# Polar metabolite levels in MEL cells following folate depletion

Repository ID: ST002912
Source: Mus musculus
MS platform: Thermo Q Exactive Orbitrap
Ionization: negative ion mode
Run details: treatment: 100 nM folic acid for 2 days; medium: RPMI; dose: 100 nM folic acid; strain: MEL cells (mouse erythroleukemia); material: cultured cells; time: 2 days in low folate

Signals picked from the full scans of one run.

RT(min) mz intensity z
3.88 81.046 4.6e4 -
3.88 339.328 4.1e4 -
3.88 294.905 3.3e4 -
3.88 281.177 3.3e4 -
3.90 260.930 3.8e4 -
3.90 95.006 3.7e4 -
3.90 275.168 3.5e4 -
3.90 284.126 3.4e4 -
3.90 355.200 3.1e4 -
3.93 206.951 7.1e4 -
3.93 152.036 4.8e4 -
3.93 195.906 4.2e4 -
3.93 196.011 4.1e4 -
3.93 267.146 4.0e4 -
3.93 268.237 3.9e4 -
3.93 139.939 3.6e4 -
3.95 106.041 4.9e5 -
3.95 135.946 4.3e5 -
3.95 297.154 4.1e5 -
3.95 163.063 3.3e5 -
3.95 145.052 3.2e5 -
3.95 148.052 2.1e5 -
3.95 157.052 1.9e5 -
3.95 204.914 1.9e5 -
3.95 154.948 1.7e5 -
3.95 252.088 1.6e5 -
3.95 189.078 1.5e5 -
3.95 175.063 1.5e5 -
3.95 185.010 1.3e5 -
3.95 198.079 1.3e5 -
3.95 136.052 1.3e5 -
3.95 120.057 1.3e5 -
3.95 186.078 1.1e5 -
3.95 118.041 9.9e4 -
3.95 225.089 9.3e4 -
3.95 242.221 9.1e4 -
3.95 162.961 8.2e4 -
3.95 236.079 6.9e4 -
3.95 124.052 6.2e4 -
3.95 152.535 5.9e4 -
3.95 151.052 5.6e4 -
3.95 251.105 5.0e4 -
3.95 215.093 4.6e4 -
3.95 91.030 4.4e4 -
3.95 158.047 4.3e4 -
3.95 381.375 4.3e4 -
3.95 278.116 4.2e4 -
3.95 252.074 3.9e4 -
3.95 139.052 3.8e4 -
3.95 111.057 3.7e4 -
3.95 212.166 3.6e4 -
3.95 360.890 3.5e4 -
3.95 145.984 3.1e4 -
3.95 110.036 3.1e4 -
3.98 115.040 3.9e5 1
3.98 276.932 5.3e4 -
3.98 279.125 3.5e4 -
3.98 310.879 3.2e4 -
3.98 229.145 3.0e4 -
4.00 204.067 2.2e5 1
4.00 320.897 7.3e4 -
4.00 136.041 6.4e4 -
4.00 154.960 3.3e4 -
4.00 257.925 3.1e4 -
4.02 125.901 1.2e5 -
4.02 94.956 3.7e4 -
4.02 122.033 3.1e4 -
4.05 213.017 1.6e5 -
4.05 258.922 1.1e5 -
4.05 162.024 7.5e4 -
4.05 153.093 3.6e4 -
4.07 96.978 4.7e5 -
4.07 232.925 3.3e5 -
4.07 132.057 1.9e5 -
4.07 462.193 6.4e4 -
4.07 270.253 6.3e4 -
4.07 241.182 3.4e4 -
4.07 457.152 3.2e4 -
4.10 245.031 1.1e5 -
4.10 124.041 4.8e4 -
4.10 285.208 4.6e4 -
4.10 234.151 2.9e4 -
4.12 197.046 1.2e5 -
4.12 249.064 1.0e5 -
4.12 168.051 6.9e4 -
4.12 212.003 6.7e4 -
4.12 179.036 6.0e4 -
4.12 97.041 3.2e4 -
4.15 197.959 4.4e4 -
4.15 210.114 3.5e4 -
4.15 327.192 3.3e4 -
4.17 125.900 8.9e4 -
4.17 94.985 7.2e4 -
4.17 127.004 3.5e4 -
4.20 307.196 4.5e4 -
4.20 91.040 3.0e4 -
4.22 132.013 4.9e5 -
4.22 201.089 4.3e5 1
4.22 217.120 1.1e5 -
4.22 298.915 1.0e5 -
4.22 150.043 5.3e4 -
4.22 129.031 3.7e4 -
4.22 172.098 3.4e4 -
4.22 323.151 3.2e4 -
4.27 134.062 2.1e5 -
4.27 103.040 1.5e5 -
4.27 256.095 7.3e4 -
4.27 265.036 5.1e4 -
4.27 161.065 3.1e4 -
4.29 258.147 5.3e4 -
4.29 146.966 3.9e4 -
4.29 153.020 3.9e4 -
4.29 130.015 3.5e4 -
4.32 232.925 1.7e5 -
4.32 349.243 4.8e4 -
4.32 139.976 4.1e4 -
4.32 250.146 4.1e4 -
4.32 310.176 3.4e4 -
4.34 187.109 1.1e5 -
4.34 155.047 9.5e4 -
4.34 133.016 4.7e4 -
4.34 224.057 3.5e4 -
4.34 122.033 3.0e4 -
4.37 114.937 4.8e5 -
4.37 189.035 3.7e5 -
4.37 262.130 7.3e4 -
4.37 314.137 7.1e4 -
4.37 220.029 4.3e4 -
4.37 145.984 3.2e4 -
4.39 160.062 4.0e5 -
4.39 136.020 1.1e5 -
4.39 262.068 5.7e4 -
4.39 337.207 5.4e4 -
4.41 200.003 1.6e5 -
4.41 134.974 7.4e4 -
4.41 153.067 5.3e4 -
4.41 302.137 4.9e4 -
4.41 307.156 3.6e4 -
4.41 130.034 3.1e4 -
4.44 193.087 4.0e4 -
4.44 222.916 3.8e4 -
4.44 113.061 3.6e4 -
4.44 166.015 3.3e4 -
4.46 115.071 2.3e5 -
4.46 125.901 1.1e5 -
4.46 134.009 6.7e4 -
4.46 191.108 4.8e4 -
4.46 313.240 3.1e4 -
4.49 92.975 5.7e4 -
4.51 103.999 3.3e5 -
4.51 277.018 1.9e5 -
4.51 221.094 7.8e4 -
4.51 392.121 7.1e4 -
4.51 138.988 6.2e4 -
4.51 168.053 6.1e4 -
4.51 265.064 4.2e4 -
4.51 209.031 3.7e4 -
4.51 219.101 3.6e4 -
4.51 311.224 3.2e4 -
4.51 293.140 3.1e4 -
4.53 128.036 3.1e5 -
4.53 296.101 1.9e5 1
4.53 322.078 7.7e4 -
4.53 244.131 4.8e4 -
4.53 215.068 4.4e4 -
4.53 306.030 3.9e4 -
4.53 457.152 3.9e4 -
4.53 140.036 3.8e4 -
4.53 185.013 3.5e4 -
4.53 176.058 3.4e4 -
4.56 240.086 2.5e5 1
4.56 211.135 5.0e4 -
4.56 146.083 4.6e4 -
4.56 94.972 4.0e4 -
4.56 192.104 3.0e4 -
4.58 134.048 2.6e5 -
4.58 389.018 9.4e4 -
4.58 144.103 9.2e4 -
4.58 177.041 8.3e4 -
4.58 94.950 4.1e4 -
4.58 145.087 3.4e4 -
4.58 139.938 3.2e4 -
4.61 164.058 8.9e4 -
4.61 95.012 3.5e4 -
4.61 140.072 3.4e4 -
4.61 96.009 3.3e4 -
4.63 96.978 5.3e5 -
4.63 232.925 2.6e5 -
4.63 132.057 1.1e5 -
4.63 139.002 7.5e4 -
4.63 279.086 6.7e4 -
4.63 455.161 5.3e4 -
4.63 129.025 4.9e4 -
4.63 316.951 4.7e4 -
4.63 129.014 4.3e4 -
4.63 257.925 3.9e4 -
4.63 155.108 3.3e4 -
4.63 91.040 3.3e4 -
4.63 134.895 3.0e4 -
4.66 135.971 4.3e5 -
